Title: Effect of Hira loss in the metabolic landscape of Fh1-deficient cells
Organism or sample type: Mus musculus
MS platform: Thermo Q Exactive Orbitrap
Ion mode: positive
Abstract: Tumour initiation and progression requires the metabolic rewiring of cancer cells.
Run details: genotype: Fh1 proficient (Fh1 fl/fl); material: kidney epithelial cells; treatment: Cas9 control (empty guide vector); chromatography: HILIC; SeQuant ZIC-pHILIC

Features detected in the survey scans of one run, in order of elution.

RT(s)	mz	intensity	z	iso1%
156	215.139	2.0e6	-	-
156	113.071	1.8e6	-	-
156	147.076	1.7e6	-	-
156	406.202	1.4e6	-	-
156	394.189	1.4e6	-	-
156	219.134	1.2e6	-	-
156	136.062	1.1e6	-	-
156	286.310	1.1e6	-	-
156	336.147	1.0e6	-	-
156	144.066	9.2e5	-	-
156	157.097	8.2e5	-	-
156	226.107	7.9e5	-	-
156	161.092	7.8e5	-	-
156	198.112	7.0e5	-	-
156	170.117	6.9e5	-	-
156	172.097	6.1e5	-	-
156	112.076	6.1e5	-	-
156	127.087	6.0e5	-	-
156	242.138	5.8e5	-	-
156	169.097	5.6e5	-	-
156	422.183	5.5e5	-	-
156	97.040	5.1e5	-	-
156	154.086	4.9e5	-	-
156	342.373	4.9e5	-	-
156	224.092	4.7e5	-	-
156	261.121	4.7e5	-	-
156	116.071	4.6e5	-	-
156	100.076	4.5e5	-	-
156	227.139	4.4e5	-	-
156	183.102	4.3e5	-	-
156	224.128	4.2e5	-	-
156	223.108	3.9e5	-	-
156	156.102	3.8e5	-	-
156	102.068	3.7e5	-	-
156	206.140	3.7e5	-	-
156	174.112	3.6e5	-	-
156	272.185	3.4e5	-	-
156	240.123	3.4e5	-	-
156	180.113	3.1e5	-	-
156	214.107	2.9e5	-	-
156	137.071	2.9e5	-	-
156	200.128	2.9e5	-	-
156	87.055	2.6e5	-	-
156	196.097	2.6e5	-	-
156	140.071	2.4e5	-	-
156	110.071	2.3e5	-	-
156	168.102	2.3e5	-	-
156	290.160	2.2e5	-	-
157	139.050	2.1e6	-	-
157	121.040	1.7e6	-	-
157	260.160	8.0e5	-	-
157	186.222	7.8e5	-	-
157	138.055	7.5e5	-	-
157	140.082	7.4e5	-	-
157	142.086	6.6e5	-	-
157	74.060	6.4e5	-	-
157	261.159	4.4e5	-	-
157	506.205	3.9e5	-	-
157	505.221	3.4e5	-	-
157	155.081	2.6e5	-	-
157	94.065	2.6e5	-	-
157	72.081	2.2e5	-	-
157	129.102	2.2e5	-	-
158	150.112	2.6e6	-	-
158	150.055	1.8e6	-	-
158	188.176	8.0e5	-	-
158	212.081	7.9e5	-	-
158	168.113	6.3e5	-	-
158	244.154	5.7e5	-	-
158	198.124	4.7e5	-	-
158	280.121	4.3e5	-	-
158	177.055	3.5e5	-	-
158	185.092	3.2e5	-	-
158	124.039	2.8e5	-	-
158	176.091	2.2e5	-	-
159	171.078	1.3e6	-	-
159	196.077	1.2e6	-	-
159	124.076	1.1e6	-	-
159	274.054	7.0e5	-	-
159	407.205	4.2e5	-	-
159	381.168	3.9e5	-	-
159	195.081	3.2e5	-	-
159	193.097	2.4e5	-	-
160	146.980	1.3e6	-	-
160	100.112	7.1e5	-	-
160	114.055	6.4e5	-	-
160	203.103	6.3e5	-	-
160	128.071	4.8e5	-	-
162	88.076	2.4e6	-	-
162	82.053	1.1e6	-	-
162	102.128	9.5e5	-	-
162	372.065	7.4e5	-	-
162	126.103	4.0e5	-	-
162	212.117	2.2e5	-	-
163	219.097	8.2e5	-	-
163	285.180	6.1e5	-	-
163	136.087	3.4e5	-	-
164	374.062	7.7e5	-	-
164	137.046	2.8e5	-	-
164	275.103	2.8e5	-	-
